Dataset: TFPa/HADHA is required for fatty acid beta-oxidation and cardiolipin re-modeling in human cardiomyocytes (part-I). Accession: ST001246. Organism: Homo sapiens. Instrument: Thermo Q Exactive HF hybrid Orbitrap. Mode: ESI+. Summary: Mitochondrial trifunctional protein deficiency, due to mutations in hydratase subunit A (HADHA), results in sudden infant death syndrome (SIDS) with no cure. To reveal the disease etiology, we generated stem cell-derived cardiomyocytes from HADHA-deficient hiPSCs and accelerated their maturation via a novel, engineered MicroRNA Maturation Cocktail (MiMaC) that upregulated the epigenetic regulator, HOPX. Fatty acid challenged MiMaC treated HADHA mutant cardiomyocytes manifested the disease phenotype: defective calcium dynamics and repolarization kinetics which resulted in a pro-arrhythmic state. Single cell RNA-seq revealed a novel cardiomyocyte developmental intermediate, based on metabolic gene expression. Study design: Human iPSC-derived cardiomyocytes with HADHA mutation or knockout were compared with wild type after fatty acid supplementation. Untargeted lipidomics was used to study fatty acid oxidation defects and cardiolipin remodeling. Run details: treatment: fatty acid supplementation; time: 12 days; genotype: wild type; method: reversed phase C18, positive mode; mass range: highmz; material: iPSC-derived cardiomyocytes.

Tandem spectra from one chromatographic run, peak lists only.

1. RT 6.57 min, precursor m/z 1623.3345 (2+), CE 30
1. 2801.8496|3
2. 2388.7898|3
3. 1623.3278|73
4. 836.6703|91
5. 835.6661|92
6. 810.6542|87
7. 810.4875|4
8. 809.6514|96
9. 777.5933|68
10. 776.5919|76
11. 751.5793|66
12. 750.5775|78
13. 712.9211|4
14. 653.6035|84
15. 652.5995|100
16. 627.5865|62
17. 626.5837|90
18. 304.1956|14
19. 198.0891|13
20. 184.0735|13
21. 146.9817|50
22. 86.0964|76
23. 71.0728|4

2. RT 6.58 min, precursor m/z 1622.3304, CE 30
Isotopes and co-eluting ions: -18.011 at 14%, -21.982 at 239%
1. 1622.3363|17
2. 835.6650|99
3. 809.6512|100
4. 776.5928|51
5. 750.5760|51
6. 652.5999|74
7. 626.5848|58
8. 304.1963|8
9. 198.0892|7
10. 184.0735|8
11. 146.9820|22
12. 86.0963|39

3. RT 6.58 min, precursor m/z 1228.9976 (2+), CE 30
1. 1623.3021|8
2. 836.6684|41
3. 835.6659|100
4. 810.6494|22
5. 809.6483|51
6. 777.5936|27
7. 776.5919|67
8. 751.5778|15
9. 750.5756|38
10. 653.6024|29
11. 652.6003|94
12. 627.5848|15
13. 626.5842|43
14. 304.2083|7
15. 198.0895|3
16. 146.9816|33
17. 86.0965|40
18. 71.0730|3

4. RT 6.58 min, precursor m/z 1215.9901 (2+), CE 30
1. 2153.2424|4
2. 1623.3142|6
3. 1622.3044|4
4. 836.6660|18
5. 835.6650|55
6. 810.6500|35
7. 809.6492|100
8. 777.5932|17
9. 776.5970|32
10. 751.5811|21
11. 750.5770|70
12. 653.6039|14
13. 652.6017|38
14. 627.5906|25
15. 626.5847|75
16. 304.2113|19
17. 146.9820|26
18. 86.0965|41
19. 71.0732|5

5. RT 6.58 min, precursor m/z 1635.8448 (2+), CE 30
1. 836.6702|61
2. 835.6647|84
3. 809.6509|18
4. 777.5925|31
5. 776.5899|82
6. 775.5866|8
7. 750.5760|33
8. 654.6010|9
9. 653.5978|38
10. 652.5986|100
11. 626.5781|32
12. 386.3558|10
13. 352.9923|8
14. 346.8241|8
15. 316.0548|8
16. 304.2173|41
17. 264.7178|9
18. 215.6545|9
19. 151.0948|8
20. 146.9813|33
21. 99.4453|7
22. 93.2495|8
23. 86.0963|40

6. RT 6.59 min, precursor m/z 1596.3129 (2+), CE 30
1. 1726.0525|3
2. 1596.3175|29
3. 1427.1147|3
4. 836.6656|5
5. 809.6514|100
6. 750.5773|59
7. 657.5756|5
8. 652.6007|5
9. 626.5844|54
10. 562.5971|3
11. 304.2215|11
12. 184.0733|45
13. 147.4150|3
14. 146.9817|7
15. 89.9578|3
16. 86.0965|20

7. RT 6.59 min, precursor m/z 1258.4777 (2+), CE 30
1. 836.6664|21
2. 835.6660|75
3. 810.6478|9
4. 809.6497|44
5. 777.5880|27
6. 776.5948|66
7. 751.5723|8
8. 750.5775|45
9. 712.0193|7
10. 653.5978|23
11. 652.6024|100
12. 627.5868|8
13. 626.5850|47
14. 458.8526|6
15. 333.5027|6
16. 304.2253|24
17. 256.9942|5
18. 232.5653|5
19. 182.5208|5
20. 150.3103|4
21. 146.9817|28
22. 93.1474|5
23. 86.0964|40
24. 75.9781|4
25. 71.0732|6
26. 71.0460|5

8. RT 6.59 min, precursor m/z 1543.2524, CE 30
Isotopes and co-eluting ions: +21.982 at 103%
1. 304.2081|10
2. 184.0733|100
3. 124.9997|4
4. 86.0963|8

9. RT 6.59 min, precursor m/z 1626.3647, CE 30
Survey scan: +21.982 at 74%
1. 814.6878|6
2. 813.6803|6
3. 185.0768|6
4. 184.0734|100
5. 124.9999|7
6. 86.0964|12

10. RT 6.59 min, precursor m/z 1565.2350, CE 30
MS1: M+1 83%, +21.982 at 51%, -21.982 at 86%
1. 1045.8717|9
2. 835.6661|100
3. 809.6454|42
4. 776.5849|50
5. 652.5999|56
6. 626.5778|15
7. 424.0382|8
8. 304.2115|44
9. 184.0730|18
10. 178.8308|8
11. 146.9817|16
12. 120.5741|8
13. 103.8700|7
14. 86.5508|7
15. 86.0962|17
16. 82.1797|7

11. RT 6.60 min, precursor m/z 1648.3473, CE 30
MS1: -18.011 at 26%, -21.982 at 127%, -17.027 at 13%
1. 836.6683|100
2. 835.6667|98
3. 809.6418|4
4. 777.5978|41
5. 776.5938|47
6. 713.1883|4
7. 679.4227|4
8. 653.6041|61
9. 652.6012|81
10. 626.5880|6
11. 448.5074|4
12. 390.6577|4
13. 304.2102|21
14. 232.2431|4
15. 167.9917|3
16. 163.2057|3
17. 146.9817|31
18. 123.2900|4
19. 118.2920|4
20. 86.0964|37
21. 82.4066|3
22. 80.5925|3
23. 78.0569|3
24. 71.0729|5

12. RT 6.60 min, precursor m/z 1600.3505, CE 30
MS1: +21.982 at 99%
1. 788.6644|4
2. 185.0765|5
3. 184.0733|100
4. 124.9998|7
5. 86.0964|10

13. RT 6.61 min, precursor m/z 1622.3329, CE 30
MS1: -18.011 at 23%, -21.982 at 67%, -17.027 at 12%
1. 836.6714|93
2. 835.6595|89
3. 810.6486|73
4. 809.6434|100
5. 777.5938|29
6. 776.5917|46
7. 751.5797|56
8. 750.5740|54
9. 653.5980|52
10. 652.5964|79
11. 627.5839|62
12. 626.5822|70
13. 304.2039|63
14. 268.8897|13
15. 222.1870|16
16. 198.0885|14
17. 146.9821|23
18. 109.2002|11
19. 104.1076|12
20. 86.0966|84
21. 70.6181|11

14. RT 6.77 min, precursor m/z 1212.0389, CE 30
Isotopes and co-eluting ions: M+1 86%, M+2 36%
1. 617.5106|100
2. 304.2075|4

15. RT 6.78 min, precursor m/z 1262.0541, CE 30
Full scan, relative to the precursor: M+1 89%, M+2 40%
1. 710.2275|3
2. 667.5267|100
3. 617.5068|12
4. 304.2262|8

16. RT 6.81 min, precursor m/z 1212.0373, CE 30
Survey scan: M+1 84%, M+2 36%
1. 617.5084|100
2. 616.5661|5
3. 304.2184|9

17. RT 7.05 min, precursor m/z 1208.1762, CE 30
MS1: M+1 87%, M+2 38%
1. 615.5793|100

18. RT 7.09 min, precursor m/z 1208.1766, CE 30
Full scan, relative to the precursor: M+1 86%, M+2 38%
1. 615.5795|100

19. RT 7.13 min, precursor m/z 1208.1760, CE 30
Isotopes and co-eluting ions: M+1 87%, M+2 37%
1. 615.5796|100

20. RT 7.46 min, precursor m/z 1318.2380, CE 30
1. 670.6102|100

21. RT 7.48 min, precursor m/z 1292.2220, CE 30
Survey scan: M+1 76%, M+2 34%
1. 670.6111|100
2. 644.5945|52
3. 304.2208|7

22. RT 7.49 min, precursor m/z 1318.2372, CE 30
1. 670.6104|100
2. 74.5088|3

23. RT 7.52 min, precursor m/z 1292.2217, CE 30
1. 670.6107|100
2. 644.5951|55
3. 304.2207|5

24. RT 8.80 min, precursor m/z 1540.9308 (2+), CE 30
1. 1574.4153|8
2. 1540.9338|100
3. 924.4200|31
4. 923.4191|24
5. 900.4160|21
6. 899.4114|26
7. 712.1643|6
8. 621.1943|7
9. 619.1754|6
10. 597.1948|31
11. 583.2916|6
12. 462.2117|6
13. 461.2025|8
14. 438.6898|5
15. 304.2012|30
16. 279.9961|5
17. 278.9395|9
18. 260.9315|7
19. 163.6081|5
20. 79.0368|5

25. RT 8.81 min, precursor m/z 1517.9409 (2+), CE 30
1. 2811.9172|8
2. 1792.7400|8
3. 1517.9437|100
4. 1051.7837|8
5. 991.7702|9
6. 919.4390|40
7. 901.4178|10
8. 895.4400|37
9. 877.4224|11
10. 741.4445|9
11. 710.4941|7
12. 623.5004|12
13. 614.8078|7
14. 599.5004|33
15. 485.2023|7
16. 461.2038|13
17. 347.6024|7
18. 337.2759|8
19. 304.2021|33
20. 296.9510|51
21. 278.9411|96
22. 198.9745|52
23. 133.1012|7
24. 109.1176|7
25. 109.1012|7
26. 95.0857|11
27. 81.0698|15
28. 79.0540|8

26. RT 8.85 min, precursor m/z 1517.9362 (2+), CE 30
1. 1517.9308|100
2. 1421.7751|4
3. 1237.6758|4
4. 1047.4916|5
5. 919.4409|15
6. 901.4215|24
7. 900.4231|36
8. 899.4168|31
9. 895.4397|16
10. 877.4376|7
11. 797.4699|4
12. 620.1768|6
13. 619.1762|13
14. 599.5011|18
15. 599.2023|4
16. 598.1974|15
17. 597.1943|23
18. 462.2087|12
19. 461.2026|28
20. 304.2324|13
21. 304.1904|8
22. 300.9224|7
23. 296.9513|17
24. 278.9407|44
25. 260.9297|14
26. 198.9741|20
27. 95.0856|5
28. 81.0701|8

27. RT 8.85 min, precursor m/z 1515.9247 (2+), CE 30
1. 1515.9255|77
2. 1235.6744|3
3. 1213.6859|10
4. 899.6187|4
5. 899.4194|100
6. 877.4274|8
7. 797.4691|8
8. 619.1791|31
9. 597.1975|64
10. 461.2035|28
11. 304.2162|11
12. 300.9236|5
13. 278.9408|19
14. 260.9305|10
15. 198.9741|5

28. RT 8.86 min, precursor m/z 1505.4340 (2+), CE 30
1. 1519.9084|10
2. 1516.9139|37
3. 1515.9050|43
4. 1493.9340|39
5. 1333.3398|10
6. 900.4211|35
7. 899.4205|99
8. 896.4535|11
9. 895.4438|55
10. 877.4382|32
11. 741.4442|11
12. 712.4681|12
13. 619.1776|52
14. 599.5036|36
15. 597.1989|88
16. 461.2058|58
17. 394.4455|9
18. 304.2312|19
19. 304.1913|22
20. 300.9243|12
21. 296.9509|33
22. 278.9415|100
23. 198.9748|31
24. 86.3330|7
25. 81.0699|17

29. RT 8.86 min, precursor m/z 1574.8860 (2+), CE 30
1. 2741.6599|15
2. 1574.8668|68
3. 1516.9347|100
4. 1178.5767|13
5. 900.4308|33
6. 899.4102|78
7. 780.8044|14
8. 619.1852|19
9. 598.1975|25
10. 597.1944|24
11. 461.2080|20
12. 304.2271|29
13. 304.1876|22
14. 182.7281|13
15. 154.2503|12
16. 145.2511|12
17. 113.0034|12
18. 100.8267|11
19. 89.5979|10
20. 88.7884|11
21. 76.3667|12

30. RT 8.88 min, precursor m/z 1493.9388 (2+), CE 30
1. 1493.9418|100
2. 1213.7157|3
3. 895.4461|77
4. 877.4357|42
5. 797.4705|3
6. 741.4417|18
7. 600.5104|5
8. 599.5032|71
9. 597.1943|10
10. 461.2040|25
11. 304.2030|6
12. 296.9512|34
13. 278.9407|86
14. 263.2376|5
15. 260.9318|6
16. 198.9743|37
17. 165.9874|3
18. 142.9488|3
19. 124.9378|6
20. 123.1171|7
21. 121.1012|3
22. 109.1009|12
23. 107.0859|3
24. 95.0856|20
25. 93.0701|7
26. 83.0857|3
27. 81.0700|26

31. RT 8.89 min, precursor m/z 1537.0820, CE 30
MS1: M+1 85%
1. 996.0914|6
2. 710.3682|7
3. 599.5043|90
4. 547.0445|7
5. 304.2299|13
6. 155.8013|6
7. 123.5251|5
8. 115.2219|5
9. 95.0854|10
10. 93.0689|7
11. 88.1122|100
12. 81.0696|10
13. 70.6001|5

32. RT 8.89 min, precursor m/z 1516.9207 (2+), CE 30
1. 1516.9218|100
2. 1514.4806|3
3. 1473.8221|3
4. 1236.6514|8
5. 1214.6997|4
6. 1111.0610|3
7. 900.4215|44
8. 899.4187|55
9. 733.5287|3
10. 625.5198|5
11. 620.1788|5
12. 619.1770|20
13. 599.5055|4
14. 598.2031|19
15. 597.1957|41
16. 462.2103|3
17. 461.2050|25
18. 340.9515|3
19. 304.1981|7
20. 300.9211|5
21. 278.9410|13
22. 260.9301|4
23. 198.9747|5
24. 165.5678|2
25. 133.8630|3
26. 103.6721|3
27. 88.7432|2

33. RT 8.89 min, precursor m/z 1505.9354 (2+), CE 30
1. 2460.6755|9
2. 1517.9230|12
3. 1516.9425|69
4. 1515.9154|43
5. 1494.9264|43
6. 1493.9147|32
7. 900.4165|43
8. 899.4190|73
9. 896.4395|27
10. 895.4479|46
11. 878.4313|13
12. 877.4299|28
13. 741.4510|9
14. 619.1734|32
15. 600.5031|27
16. 599.4988|44
17. 598.1984|14
18. 597.1938|73
19. 462.2065|8
20. 461.2033|51
21. 340.9521|10
22. 304.2013|26
23. 296.9525|39
24. 278.9401|100
25. 260.9302|9
26. 198.9741|44
27. 95.0862|21
28. 81.0701|14

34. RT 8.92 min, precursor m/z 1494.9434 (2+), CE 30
1. 1494.9451|94
2. 899.4221|5
3. 896.4498|39
4. 895.4471|50
5. 878.4362|22
6. 877.4368|26
7. 742.4487|8
8. 741.4449|10
9. 600.5073|31
10. 599.5026|84
11. 597.1951|9
12. 462.2106|7
13. 461.2042|22
14. 304.2213|6
15. 296.9509|41
16. 278.9405|100
17. 274.9697|7
18. 260.9302|6
19. 198.9743|37
20. 142.9484|7
21. 133.1012|5
22. 123.1169|8
23. 109.1012|12
24. 95.0855|19
25. 93.0698|9
26. 83.0854|6
27. 81.0699|27
28. 79.0544|6

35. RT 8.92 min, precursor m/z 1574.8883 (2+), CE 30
1. 1657.0959|18
2. 1574.8665|76
3. 1516.8960|59
4. 1148.1628|15
5. 900.4094|61
6. 899.4119|100
7. 767.5919|14
8. 598.2014|16
9. 597.1951|49
10. 461.2016|22
11. 351.4047|13
12. 304.2381|16
13. 304.2014|70
14. 278.9404|15
15. 202.0536|13
16. 194.0211|16
17. 189.3358|14
18. 109.2210|13
19. 92.8199|16

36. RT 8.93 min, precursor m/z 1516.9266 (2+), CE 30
1. 2626.8823|3
2. 1516.9248|100
3. 1236.6843|12
4. 1235.6926|4
5. 1214.6978|9
6. 901.4199|3
7. 900.4216|62
8. 899.4160|76
9. 881.0798|2
10. 877.4410|3
11. 798.4725|2
12. 797.4697|7
13. 620.1823|10
14. 619.1763|37
15. 598.2001|26
16. 597.1970|71
17. 575.2204|3
18. 462.2088|10
19. 461.2028|38
20. 340.9555|4
21. 304.2216|9
22. 300.9227|10
23. 278.9398|24
24. 260.9305|11
25. 198.9745|10
26. 168.5416|3
27. 164.9301|2

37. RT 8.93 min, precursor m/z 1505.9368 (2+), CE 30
1. 1736.4800|7
2. 1517.9150|25
3. 1516.9337|70
4. 1515.9294|59
5. 1495.9216|25
6. 1494.9429|53
7. 1493.9275|31
8. 901.4086|8
9. 900.4208|47
10. 899.4225|84
11. 896.4451|30
12. 895.4411|47
13. 877.4282|35
14. 741.4373|7
15. 619.1797|29
16. 600.5032|11
17. 599.5035|51
18. 598.1981|11
19. 597.1956|53
20. 461.2025|54
21. 304.1964|28
22. 300.9219|9
23. 296.9501|43
24. 278.9408|100
25. 260.9314|10
26. 198.9745|48
27. 95.0856|9
28. 81.0700|13

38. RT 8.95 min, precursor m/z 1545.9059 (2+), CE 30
1. 2176.3135|11
2. 1516.9028|35
3. 1515.9065|29
4. 1083.2357|9
5. 900.4117|46
6. 899.4180|100
7. 710.3846|12
8. 619.1806|14
9. 597.1951|44
10. 572.8690|8
11. 461.2061|17
12. 347.4272|7
13. 304.2323|10
14. 304.1985|22
15. 278.9391|17
16. 269.0132|8
17. 198.9754|10
18. 193.9671|10
19. 95.9744|8
20. 80.9478|11
21. 80.0394|8

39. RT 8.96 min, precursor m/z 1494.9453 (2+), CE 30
1. 1494.9464|100
2. 896.4478|47
3. 895.4475|47
4. 878.4435|24
5. 877.4336|21
6. 742.4472|9
7. 741.4468|11
8. 627.5252|6
9. 626.5246|12
10. 625.5193|9
11. 601.5159|8
12. 600.5055|41
13. 599.5026|64
14. 597.1959|8
15. 461.2041|15
16. 304.2166|9
17. 296.9510|38
18. 278.9408|87
19. 274.9688|7
20. 263.2382|7
21. 198.9739|28
22. 142.9486|6
23. 123.1171|7
24. 121.1013|7
25. 109.1013|8
26. 95.0857|20
27. 93.0700|8
28. 81.0699|23

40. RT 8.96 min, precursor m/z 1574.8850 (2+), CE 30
1. 1574.8688|67
2. 1516.9177|88
3. 1515.9343|19
4. 900.4241|90
5. 899.4213|100
6. 619.1835|34
7. 598.2012|23
8. 597.1980|74
9. 461.2021|18
10. 304.2328|19
11. 304.1931|23
12. 139.5015|12

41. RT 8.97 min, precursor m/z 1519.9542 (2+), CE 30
1. 2538.1216|7
2. 2524.6445|7
3. 2028.5804|6
4. 1519.9503|100
5. 921.4567|22
6. 903.4451|11
7. 901.4084|7
8. 900.4181|6
9. 895.4420|29
10. 877.4249|11
11. 625.5130|9
12. 599.5021|26
13. 597.1940|8
14. 584.8013|6
15. 461.2041|10
16. 304.2009|26
17. 296.9502|25
18. 278.9412|62
19. 198.9748|25
20. 156.7215|5
21. 152.8798|5
22. 147.9538|5
23. 134.0480|5
24. 124.9381|5
25. 124.6069|5
26. 99.4517|5
27. 93.0704|8
28. 81.0700|9

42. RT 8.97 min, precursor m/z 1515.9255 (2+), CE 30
1. 1515.9304|90
2. 1235.6917|11
3. 1213.7015|6
4. 899.4183|100
5. 797.4733|8
6. 619.1786|24
7. 597.1974|51
8. 461.2031|22
9. 304.1998|7
10. 300.9241|10
11. 278.9402|15
12. 260.9314|7
13. 198.9745|3

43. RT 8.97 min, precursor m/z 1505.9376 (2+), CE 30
1. 1869.3861|11
2. 1522.2998|11
3. 1516.9258|69
4. 1515.9084|39
5. 1495.8981|12
6. 1494.9424|40
7. 1493.9305|22
8. 900.4290|19
9. 899.4167|89
10. 896.4431|12
11. 895.4382|56
12. 877.4288|36
13. 710.4718|14
14. 619.1737|21
15. 599.5065|77
16. 597.1932|68
17. 558.8471|10
18. 461.2030|42
19. 304.2275|33
20. 296.9509|21
21. 278.9402|100
22. 198.9743|18
23. 187.0611|10
24. 124.9375|11
25. 118.6030|10
26. 95.0855|12
27. 83.4877|10
28. 81.0697|22

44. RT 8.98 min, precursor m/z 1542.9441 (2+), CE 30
1. 2854.4546|6
2. 2316.4077|6
3. 1689.2075|6
4. 1542.9341|100
5. 1262.6901|9
6. 1136.5966|6
7. 926.4435|34
8. 925.4376|36
9. 900.4265|34
10. 899.4144|30
11. 712.0609|7
12. 645.1938|7
13. 624.2083|9
14. 623.2122|8
15. 619.1745|24
16. 598.1978|10
17. 597.1962|36
18. 462.2067|6
19. 461.2049|24
20. 304.2217|24
21. 304.1855|9
22. 278.9404|21
23. 260.9283|8
24. 256.6519|5
25. 202.2988|5
26. 148.9252|6
27. 96.2561|5
28. 74.1527|5

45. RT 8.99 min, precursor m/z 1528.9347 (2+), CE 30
1. 1542.9484|33
2. 925.4280|22
3. 900.4239|25
4. 899.4094|100
5. 710.3986|23
6. 619.1768|82
7. 597.1968|87
8. 461.2059|24
9. 396.2229|18
10. 304.2094|92
11. 278.9411|37
12. 82.3986|16
13. 82.0949|18

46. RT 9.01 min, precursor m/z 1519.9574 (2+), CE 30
1. 1519.9563|100
2. 1116.9280|4
3. 1106.9861|5
4. 1086.1105|4
5. 921.4672|34
6. 903.4425|23
7. 896.4395|5
8. 895.4521|43
9. 877.4283|21
10. 767.4594|6
11. 741.4405|7
12. 625.5175|23
13. 599.5018|28
14. 597.1948|14
15. 487.2145|4
16. 461.2020|16
17. 304.2023|17
18. 296.9505|30
19. 278.9404|91
20. 263.2369|5
21. 198.9746|41
22. 172.9095|4
23. 142.9481|6
24. 107.0851|5
25. 95.0855|17
26. 93.0704|4
27. 81.0701|12
28. 79.0544|5

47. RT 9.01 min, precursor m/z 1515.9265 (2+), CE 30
1. 1515.9287|100
2. 1310.0187|4
3. 899.4196|73
4. 797.4586|4
5. 619.1785|35
6. 597.1967|57
7. 461.2028|34
8. 390.3177|3
9. 361.8146|3
10. 304.2263|15
11. 300.9208|5
12. 278.9402|15
13. 198.9753|6
14. 191.8380|4
15. 171.5534|4
16. 135.6147|3
17. 121.5040|3
18. 121.4939|3
19. 93.6990|3
20. 88.8623|3
21. 85.6805|3
22. 73.4884|4

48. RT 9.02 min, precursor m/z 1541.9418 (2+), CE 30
1. 1541.9404|100
2. 1036.3624|5
3. 925.4397|51
4. 899.4169|52
5. 710.4388|7
6. 645.1894|7
7. 623.2073|9
8. 619.1765|21
9. 597.1953|35
10. 461.2005|10
11. 304.2212|22
12. 304.1853|6
13. 300.9221|7
14. 278.9409|22
15. 263.4785|4
16. 260.9287|7
17. 175.6414|5
18. 149.1789|4
19. 123.3777|5

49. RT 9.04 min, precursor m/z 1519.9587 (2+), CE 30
1. 2725.2349|7
2. 2359.8123|6
3. 1519.9646|87
4. 1216.1792|6
5. 921.4679|34
6. 903.4419|23
7. 901.4208|6
8. 900.4183|5
9. 895.4434|30
10. 877.4365|18
11. 813.6157|5
12. 741.4351|11
13. 710.4116|6
14. 625.5202|28
15. 599.5044|24
16. 461.2020|9
17. 380.7616|5
18. 304.1951|18
19. 296.9515|41
20. 278.9406|100
21. 198.9729|36
22. 164.6866|6
23. 109.1027|7
24. 98.3027|6
25. 95.0855|8
26. 93.0698|8
27. 83.0862|5
28. 81.0700|8

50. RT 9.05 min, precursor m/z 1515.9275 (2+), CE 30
1. 2015.5649|8
2. 1515.9221|100
3. 1295.0828|7
4. 1235.6669|8
5. 1195.0082|7
6. 899.4197|100
7. 879.6041|6
8. 619.1769|34
9. 597.1964|50
10. 507.4118|7
11. 478.6275|6
12. 461.2043|31
13. 358.1251|6
14. 345.2748|6
15. 304.2234|30
16. 278.9406|8
17. 143.9957|6
18. 124.3058|6
19. 91.1331|6
20. 78.7771|6

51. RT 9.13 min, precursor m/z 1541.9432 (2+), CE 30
1. 2145.6467|7
2. 1541.9449|100
3. 1359.2966|6
4. 925.4243|10
5. 923.4106|24
6. 901.4258|37
7. 899.4195|10
8. 710.4286|8
9. 621.1980|25
10. 619.1854|20
11. 599.2017|8
12. 597.1923|27
13. 570.0132|7
14. 461.2034|9
15. 326.4597|7
16. 304.2209|24
17. 304.1853|8
18. 297.2540|7
19. 278.9391|8
20. 174.6507|5
21. 146.4846|5
22. 128.4610|5
23. 108.5022|5
24. 97.0044|6
25. 89.8823|6
26. 82.6142|6
